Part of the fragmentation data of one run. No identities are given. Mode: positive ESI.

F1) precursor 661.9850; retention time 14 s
413.968[73];466.824[110];500.813[104];
514.771[76];530.822[73];558.266[93];
558.764[76];571.297[76];622.031[1000];
659.993[143]

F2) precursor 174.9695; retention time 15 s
124.995[71];147.986[57];156.958[50];
158.964[73];172.962[61];174.970[1000]

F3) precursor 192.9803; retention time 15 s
95.044[630];124.973[543];135.039[1000];
156.958[348];165.100[522];168.943[652];
174.974[630];176.961[609];177.955[543];
186.933[522]

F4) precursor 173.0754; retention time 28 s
84.953[199];122.027[64];128.014[71];
132.002[54];132.999[69];142.028[91];
150.012[388];167.945[57];171.015[74];
173.074[1000]

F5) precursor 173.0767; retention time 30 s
84.954[146];118.915[102];128.945[64];
132.000[67];146.958[126];149.933[58];
150.016[85];156.966[105];173.074[1000]

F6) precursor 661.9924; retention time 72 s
364.898[64];398.887[73];424.807[67];
490.936[67];505.830[67];581.109[70];
621.810[76];622.024[128];659.988[1000];
661.983[70]

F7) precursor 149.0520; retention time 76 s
118.958[82];131.925[59];149.056[1000]

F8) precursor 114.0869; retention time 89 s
86.064[58];90.944[147];100.935[44];
108.952[50];114.086[1000]

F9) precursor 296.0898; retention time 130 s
140.991[50];207.051[58];209.118[74];
236.068[103];252.941[62];263.143[53];
263.926[53];268.058[79];276.974[60];
296.094[1000]

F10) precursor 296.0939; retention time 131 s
109.095[47];150.978[56];182.996[47];
183.099[41];202.143[56];209.031[49];
225.080[111];234.947[43];235.047[45];
296.093[1000]

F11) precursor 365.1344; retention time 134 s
238.925[59];271.015[76];274.859[62];
299.900[101];305.103[66];309.945[104];
322.969[108];355.183[135];363.172[69];
365.139[1000]

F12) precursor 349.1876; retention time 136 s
145.039[774];179.168[710];236.953[742];
281.948[1000];284.982[613];309.079[871];
319.141[645];323.888[968];328.996[839];
332.953[871]

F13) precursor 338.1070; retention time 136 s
188.136[58];234.932[60];236.875[58];
258.966[63];274.893[43];277.002[70];
308.912[104];320.054[43];332.255[63];
338.108[1000]

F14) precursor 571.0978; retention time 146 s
293.014[195];301.073[1000];302.075[148]

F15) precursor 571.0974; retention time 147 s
293.013[112];295.005[45];301.073[1000];
302.076[278];303.077[105];311.018[69];
319.079[76]

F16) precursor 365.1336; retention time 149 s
149.016[106];167.033[79];234.023[76];
273.005[65];305.104[88];316.908[91];
332.013[76];342.884[67];358.221[79];
365.137[1000]

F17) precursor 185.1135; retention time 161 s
125.053[88];128.077[54];145.106[51];
147.031[93];159.967[100];161.972[54];
163.006[64];163.113[267];181.126[189];
185.113[1000]

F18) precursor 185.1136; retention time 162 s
93.030[104];132.950[97];135.944[101];
167.066[115];178.985[139];179.985[125];
181.018[101];181.123[312];181.946[184];
185.111[1000]

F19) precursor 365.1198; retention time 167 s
83.016[675];135.112[700];149.018[1000];
167.031[600];220.156[550];255.027[650];
275.159[750];290.975[575];305.251[700];
340.881[525]

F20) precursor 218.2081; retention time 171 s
83.016[72];140.005[90];165.043[61];
170.962[63];190.963[63];194.965[140];
204.052[137];213.972[65];215.019[61];
218.209[1000]

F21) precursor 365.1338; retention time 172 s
149.009[76];261.011[102];294.932[64];
306.213[61];333.243[76];343.062[67];
349.128[70];354.077[79];363.250[58];
365.137[1000]

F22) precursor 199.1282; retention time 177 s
111.058[62];138.056[59];155.995[107];
157.997[56];171.967[65];174.972[129];
176.009[143];176.974[157];181.103[59];
199.130[1000]

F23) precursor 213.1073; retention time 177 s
83.015[92];143.992[119];162.006[278];
170.991[126];177.028[58];188.954[134];
195.038[82];195.123[73];200.097[64];
213.109[1000]

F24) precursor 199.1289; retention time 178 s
106.980[45];146.960[35];155.976[53];
158.006[24];158.957[38];174.974[124];
176.012[59];176.971[36];199.129[1000]

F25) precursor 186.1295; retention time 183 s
76.998[107];84.956[103];102.962[123];
145.100[310];163.111[860];164.111[123];
181.016[113];181.119[1000];181.947[260];
186.133[123]

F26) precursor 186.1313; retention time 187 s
77.000[124];127.093[167];128.088[105];
136.956[111];145.100[124];162.099[105];
163.112[987];181.015[160];181.124[1000];
186.134[170]

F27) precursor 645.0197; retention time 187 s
197.099[321];273.881[311];329.210[377];
346.947[255];461.393[245];476.886[283];
502.872[245];533.816[236];579.574[217];
645.018[1000]

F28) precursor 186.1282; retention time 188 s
75.022[132];145.099[193];155.981[61];
162.997[78];163.112[1000];164.109[59];
181.002[88];181.122[925];181.956[80];
186.130[234]

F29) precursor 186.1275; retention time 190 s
93.034[137];127.087[96];143.995[81];
163.113[448];163.990[96];164.113[224];
165.061[104];181.015[87];181.125[1000];
186.128[245]

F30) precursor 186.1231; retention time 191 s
75.020[135];93.034[102];145.102[139];
163.000[100];163.110[1000];164.060[108];
164.112[116];181.124[969];181.948[149];
186.127[299]

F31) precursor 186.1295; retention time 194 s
79.017[69];107.046[80];127.088[155];
139.075[60];163.112[604];163.959[55];
176.041[62];181.012[56];181.123[1000];
186.127[258]

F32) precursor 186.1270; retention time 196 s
79.017[77];145.027[81];145.103[279];
162.999[110];163.112[1000];164.115[163];
181.010[165];181.124[712];182.125[86];
186.131[191]

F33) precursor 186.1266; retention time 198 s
75.021[118];127.089[205];145.100[155];
163.113[1000];164.119[87];181.020[99];
181.125[693];181.950[167];182.125[133];
186.125[307]

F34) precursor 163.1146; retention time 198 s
93.031[183];109.016[408];114.029[308];
128.046[225];128.171[275];137.051[1000];
145.058[233];145.103[258];149.063[233];
163.117[450]

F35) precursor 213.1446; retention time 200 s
102.966[41];149.059[30];152.075[32];
153.093[60];167.006[38];167.055[32];
200.097[159];201.101[56];201.913[34];
213.145[1000]

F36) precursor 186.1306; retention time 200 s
93.034[108];117.978[96];127.087[173];
145.102[268];163.111[1000];164.112[181];
173.050[100];181.123[557];181.951[119];
186.128[177]

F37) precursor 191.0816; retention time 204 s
134.996[47];149.129[59];165.065[106];
167.979[70];168.944[47];186.956[67];
191.084[1000]

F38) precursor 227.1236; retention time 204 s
121.021[88];161.907[67];166.952[82];
181.948[79];182.975[121];185.994[88];
203.054[55];219.953[58];223.024[61];
227.125[1000]

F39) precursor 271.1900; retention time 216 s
95.082[52];176.071[98];207.204[49];
213.087[79];242.066[73];250.094[76];
255.014[85];265.070[73];271.189[1000]

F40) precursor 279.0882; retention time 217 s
149.020[286];175.979[218];192.082[235];
204.094[202];219.056[210];225.093[235];
233.133[1000];234.136[286];249.030[227];
279.092[554]

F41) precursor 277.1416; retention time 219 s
105.063[590];117.054[410];191.078[295];
192.084[346];213.921[334];216.883[564];
225.060[282];233.134[1000];251.077[346];
253.137[410]

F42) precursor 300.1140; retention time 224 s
212.108[53];212.130[65];232.873[60];
234.920[51];244.941[56];268.097[1000];
269.100[285];281.218[65];286.108[158];
287.111[79]

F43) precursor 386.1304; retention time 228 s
134.978[45];229.108[128];230.120[120];
231.119[60];299.030[44];318.096[48];
320.148[39];377.724[41];384.265[65];
386.128[1000]

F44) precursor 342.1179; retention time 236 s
184.108[50];268.097[537];269.097[115];
276.093[41];314.091[109];319.098[43];
328.102[205];329.105[62];333.112[188];
342.116[1000]

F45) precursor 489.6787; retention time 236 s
268.096[119];314.086[38];328.102[146];
333.114[181];334.099[47];342.118[838];
343.121[89];489.678[1000]

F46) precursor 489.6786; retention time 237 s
268.096[127];314.085[39];328.102[161];
333.114[204];334.095[37];342.118[904];
343.119[95];489.679[1000]

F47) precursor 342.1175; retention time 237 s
212.106[41];268.097[432];269.097[45];
314.088[43];316.081[47];319.333[37];
328.104[251];333.116[160];334.098[87];
342.117[1000]

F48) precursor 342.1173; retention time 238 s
171.046[86];184.107[122];268.095[208];
314.093[119];315.095[83];328.097[147];
333.112[333];333.295[86];333.884[89];
342.116[1000]

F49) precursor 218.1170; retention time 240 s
135.925[63];166.969[55];188.103[76];
191.001[53];194.965[72];203.800[61];
212.976[198];214.069[55];215.068[211];
218.117[1000]

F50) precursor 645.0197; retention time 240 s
203.048[185];335.212[146];336.120[1000];
394.952[152];481.277[157];504.584[157];
529.449[152];567.054[146];584.963[157];
609.525[168]

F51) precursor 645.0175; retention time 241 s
135.114[288];278.965[308];336.124[1000];
337.043[260];385.254[394];549.319[308];
587.038[269];621.115[279];623.004[288];
645.011[577]

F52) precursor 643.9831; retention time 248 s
333.170[824];337.108[735];374.415[706];
424.953[824];443.015[706];487.059[1000];
546.016[824];566.850[971];580.784[735];
585.563[735]

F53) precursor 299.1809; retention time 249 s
84.954[50];215.018[46];251.857[46];
256.272[68];258.173[41];268.078[43];
279.246[59];280.251[41];297.243[52];
299.182[1000]

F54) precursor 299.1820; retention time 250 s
253.177[118];257.151[74];277.063[44];
296.827[47];299.183[1000]

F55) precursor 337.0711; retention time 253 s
139.030[605];195.060[605];226.035[579];
232.961[763];291.828[1000];292.918[579];
293.156[579];320.963[763];335.217[553];
335.305[605]

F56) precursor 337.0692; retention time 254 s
125.018[970];198.095[788];209.041[1000];
230.873[697];256.056[606];259.024[879];
279.120[697];296.146[727];325.963[909];
335.222[727]

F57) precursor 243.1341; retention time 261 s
153.087[26];181.015[28];191.028[39];
215.130[37];219.048[20];219.132[48];
230.081[36];243.135[1000]

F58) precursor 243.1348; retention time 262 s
106.022[15];173.015[20];209.012[15];
221.041[16];224.106[13];232.999[20];
239.030[12];243.135[1000]

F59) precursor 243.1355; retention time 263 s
80.946[54];150.973[46];165.088[30];
183.136[47];218.953[41];219.038[35];
219.197[32];223.018[32];232.049[32];
243.135[1000]

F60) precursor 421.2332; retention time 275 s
167.072[59];200.015[81];221.056[68];
234.971[71];243.938[63];301.916[56];
321.146[205];324.866[56];358.289[78];
421.238[1000]

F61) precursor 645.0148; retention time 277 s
145.050[542];171.005[542];317.170[407];
424.326[491];484.088[373];579.190[424];
589.014[593];636.973[542];643.473[508];
645.020[1000]

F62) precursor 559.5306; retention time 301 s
123.077[813];156.983[781];201.111[750];
216.925[969];284.286[813];293.163[813];
373.234[719];506.265[844];550.499[1000];
557.488[781]

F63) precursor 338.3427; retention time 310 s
97.100[174];125.016[266];170.149[257];
240.222[239];283.275[275];296.343[312];
308.129[257];313.893[229];336.124[486];
338.343[1000]

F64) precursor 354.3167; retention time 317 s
117.068[225];131.088[167];135.086[122];
147.081[128];285.262[134];313.297[337];
314.291[125];331.304[1000];349.314[283];
354.321[632]

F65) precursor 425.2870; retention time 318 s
167.055[77];183.978[99];252.132[84];
257.214[81];354.339[84];365.143[77];
369.245[74];406.819[74];423.193[192];
425.288[1000]

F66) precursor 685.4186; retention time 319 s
156.989[854];297.085[805];353.272[1000];
355.289[683];391.297[659];433.030[488];
565.880[780];630.517[512];664.063[610];
682.589[683]

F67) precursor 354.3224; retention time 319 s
75.022[220];93.030[119];95.011[130];
117.070[169];131.089[124];147.081[121];
313.294[268];331.302[1000];332.296[223];
354.320[441]

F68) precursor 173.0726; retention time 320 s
133.925[101];150.011[137];155.076[73];
173.076[1000]

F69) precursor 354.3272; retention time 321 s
79.013[94];95.008[96];117.072[87];
161.101[98];185.120[82];313.293[119];
314.298[78];331.304[1000];332.307[183];
349.312[205]

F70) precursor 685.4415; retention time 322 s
171.015[62];195.070[81];353.288[160];
356.891[56];383.259[62];433.391[62];
632.241[65];643.578[67];682.396[70];
685.435[1000]

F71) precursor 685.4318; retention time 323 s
184.903[95];353.288[175];369.184[78];
411.365[66];522.829[69];553.353[66];
623.670[75];631.670[98];664.324[83];
685.440[1000]

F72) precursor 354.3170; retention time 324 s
79.014[89];107.047[115];117.070[129];
131.085[134];313.295[389];321.814[99];
331.305[1000];332.301[386];349.309[252];
354.322[190]

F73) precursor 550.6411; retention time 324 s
150.012[656];152.996[688];299.345[844];
338.077[656];353.733[1000];484.974[656];
534.213[719];547.481[781];548.044[719];
549.033[812]

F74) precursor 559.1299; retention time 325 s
223.062[35];224.064[19];225.051[21];
226.053[21];357.072[39];358.069[28];
373.093[66];374.099[42];375.104[25];
559.131[1000]

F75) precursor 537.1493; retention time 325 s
223.063[1000];225.042[263];299.060[391];
355.073[682];356.071[518];357.067[306];
371.103[808];372.101[414];373.096[247];
489.806[449]

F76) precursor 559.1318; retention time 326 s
223.062[59];224.072[20];225.059[24];
226.056[21];357.066[26];371.110[26];
373.101[54];374.097[18];556.466[21];
559.132[1000]

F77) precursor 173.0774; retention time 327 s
113.056[78];118.964[111];140.971[38];
148.979[66];150.975[42];151.938[52];
173.076[1000]

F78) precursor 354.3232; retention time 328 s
93.031[122];95.013[161];117.070[78];
131.084[82];313.292[435];314.299[125];
330.834[71];331.305[1000];332.306[198];
349.321[98]

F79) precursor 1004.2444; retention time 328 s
297.081[119];302.054[84];355.063[122];
356.073[115];361.038[111];371.098[126];
374.093[102];431.098[122];1000.298[84];
1004.242[1000]

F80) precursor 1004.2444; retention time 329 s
259.240[72];299.066[241];356.073[109];
357.061[78];361.022[87];431.078[78];
433.087[103];448.116[70];1002.284[85];
1004.247[1000]

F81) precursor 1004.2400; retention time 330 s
223.063[117];355.069[137];356.073[269];
358.067[105];361.026[83];371.101[100];
372.132[105];447.115[125];521.140[105];
1004.243[1000]

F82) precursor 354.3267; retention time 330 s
113.024[129];117.069[172];118.070[98];
131.090[98];313.292[256];329.317[95];
331.302[1000];332.306[261];349.315[219];
350.315[106]

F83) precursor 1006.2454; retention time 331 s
136.060[52];168.944[41];355.067[47];
359.030[57];506.154[44];1002.268[46];
1003.246[1000];1003.684[50];1004.242[941];
1006.240[511]

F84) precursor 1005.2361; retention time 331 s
299.060[60];356.074[52];357.067[67];
371.098[75];372.102[55];374.096[88];
429.082[67];430.097[51];1003.241[957];
1005.239[1000]

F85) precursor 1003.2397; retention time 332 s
355.071[315];359.024[137];371.102[315];
372.101[179];373.100[225];429.094[104];
445.115[118];446.119[106];1000.278[165];
1003.242[1000]

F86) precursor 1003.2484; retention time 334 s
299.059[113];355.071[158];356.068[117];
357.068[152];371.100[283];372.104[243];
373.100[106];430.088[139];503.112[112];
1003.247[1000]

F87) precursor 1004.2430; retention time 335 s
355.071[124];356.071[130];358.069[94];
371.101[215];372.101[89];373.100[183];
429.089[77];445.110[131];1000.305[108];
1004.241[1000]

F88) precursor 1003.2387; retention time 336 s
299.065[142];355.069[198];356.072[122];
371.104[234];372.098[116];373.103[171];
445.120[136];446.122[120];447.115[128];
1003.244[1000]

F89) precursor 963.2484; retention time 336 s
225.042[390];239.094[351];299.066[899];
355.070[1000];356.074[354];359.028[468];
415.039[377];429.083[653];503.103[455];
504.102[351]

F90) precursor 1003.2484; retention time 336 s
299.059[129];355.068[222];371.103[221];
372.101[190];373.101[156];445.120[108];
447.124[116];999.292[114];1000.292[126];
1003.241[1000]

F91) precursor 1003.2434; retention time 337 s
299.065[152];355.071[190];371.102[219];
372.103[163];373.100[153];429.091[131];
430.087[122];445.126[95];446.120[137];
1003.244[1000]

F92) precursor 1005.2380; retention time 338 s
285.013[58];297.085[60];355.070[111];
356.070[58];357.070[80];358.066[56];
371.100[63];373.112[56];1003.243[1000];
1005.243[946]

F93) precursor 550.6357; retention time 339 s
123.032[32];229.001[38];239.102[32];
267.937[28];280.190[30];408.177[30];
496.012[29];548.057[114];549.039[42];
550.630[1000]

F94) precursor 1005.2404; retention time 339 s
355.073[69];356.079[66];357.066[103];
359.034[48];371.100[139];372.098[58];
373.102[47];374.102[86];1003.242[1000];
1005.246[914]

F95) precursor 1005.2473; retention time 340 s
355.070[71];356.071[74];357.063[64];
358.065[69];373.097[83];374.102[76];
429.085[47];431.086[62];1003.242[1000];
1005.241[921]

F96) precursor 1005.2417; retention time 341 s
299.063[96];301.062[83];355.069[123];
356.072[80];362.025[69];371.094[100];
372.101[101];431.084[93];1003.243[1000];
1005.237[838]

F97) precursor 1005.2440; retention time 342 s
299.061[50];357.068[60];371.100[96];
372.103[99];373.099[98];445.118[52];
447.110[46];1002.286[61];1003.245[1000];
1005.242[903]

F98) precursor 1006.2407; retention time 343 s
357.070[60];373.099[71];1003.241[1000];
1004.242[814];1006.245[543]

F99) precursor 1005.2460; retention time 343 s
299.060[50];355.072[62];357.065[79];
371.104[73];372.101[85];373.100[131];
374.099[50];447.117[45];1003.244[1000];
1005.239[855]

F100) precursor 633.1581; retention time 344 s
223.061[33];300.063[32];301.060[53];
356.058[23];357.069[69];360.036[31];
373.100[59];374.097[37];431.092[29];
633.151[1000]

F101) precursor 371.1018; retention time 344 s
91.050[117];268.976[323];285.009[345];
299.066[216];303.020[199];304.023[128];
355.072[1000];356.069[265];357.060[144];
371.100[183]

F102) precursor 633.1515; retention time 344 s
223.065[35];224.064[32];225.042[23];
299.077[30];357.067[73];358.068[32];
371.106[40];373.101[84];374.102[38];
633.148[1000]

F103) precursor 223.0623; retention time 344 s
136.070[105];140.971[80];155.973[127];
156.979[98];197.071[120];200.969[388];
201.976[72];205.067[83];209.003[167];
223.065[1000]

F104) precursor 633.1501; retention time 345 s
355.074[40];356.076[54];357.072[193];
371.097[69];372.104[47];373.112[74];
374.096[51];445.123[55];448.117[54];
633.151[1000]

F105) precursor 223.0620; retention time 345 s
133.973[107];153.956[116];155.972[158];
156.977[140];165.098[121];177.955[270];
200.969[609];201.974[140];207.026[121];
223.060[1000]

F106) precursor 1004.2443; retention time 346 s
299.062[122];355.068[182];356.071[102];
357.070[97];359.027[88];371.104[176];
372.102[122];373.100[158];446.123[106];
1004.244[1000]

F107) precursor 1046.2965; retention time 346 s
299.059[659];355.071[988];356.071[680];
371.102[1000];372.103[755];373.098[556];
429.090[704];430.088[479];431.091[486];
445.120[633]

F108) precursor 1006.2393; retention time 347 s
357.069[45];371.101[53];1003.245[881];
1004.245[1000];1006.245[599]

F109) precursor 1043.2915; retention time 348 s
299.062[395];355.069[686];359.029[297];
371.102[1000];372.102[397];429.089[622];
430.090[269];445.120[503];446.121[250];
503.108[371]

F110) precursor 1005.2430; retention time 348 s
355.070[66];356.074[77];357.068[85];
371.103[109];372.109[59];373.101[89];
431.092[54];447.114[57];1003.243[1000];
1005.240[896]

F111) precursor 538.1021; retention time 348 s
223.062[1000];225.044[246];226.044[158];
281.298[131];282.281[590];336.807[131];
420.240[119];475.291[115];489.820[103];
507.813[112]

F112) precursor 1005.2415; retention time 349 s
355.070[91];356.069[81];357.066[91];
371.100[89];373.098[89];374.098[81];
431.088[92];447.120[66];1003.243[1000];
1005.240[855]

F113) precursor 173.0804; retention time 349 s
114.089[93];131.068[61];131.931[67];
141.981[49];148.937[49];151.936[47];
169.948[119];173.078[1000]

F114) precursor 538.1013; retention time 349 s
223.064[1000];224.070[127];225.044[421];
281.302[135];282.281[196];283.281[161];
299.059[179];299.309[138];355.072[187];
371.107[158]

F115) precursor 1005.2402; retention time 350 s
299.060[57];355.072[59];356.073[62];
371.103[118];372.101[68];373.100[106];
431.092[49];445.120[54];1003.242[1000];
1005.241[844]

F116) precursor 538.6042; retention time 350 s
223.062[1000];224.058[134];225.044[633];
282.278[551];299.060[233];299.308[275];
300.059[125];355.072[390];426.804[177];
489.816[167]

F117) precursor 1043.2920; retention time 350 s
299.062[366];355.070[750];356.071[258];
359.029[317];371.101[1000];372.102[358];
429.089[614];430.090[278];445.120[520];
503.107[340]

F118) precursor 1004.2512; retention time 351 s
355.071[181];357.069[144];371.100[264];
372.102[198];373.097[167];429.089[124];
431.088[119];445.120[154];447.118[147];
1004.243[1000]

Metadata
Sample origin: Homo sapiens
Instrument: maXis
Study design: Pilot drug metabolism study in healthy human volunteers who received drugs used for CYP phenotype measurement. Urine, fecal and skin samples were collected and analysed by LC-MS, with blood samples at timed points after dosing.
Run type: standard
Study: DrugMetabolism
Repository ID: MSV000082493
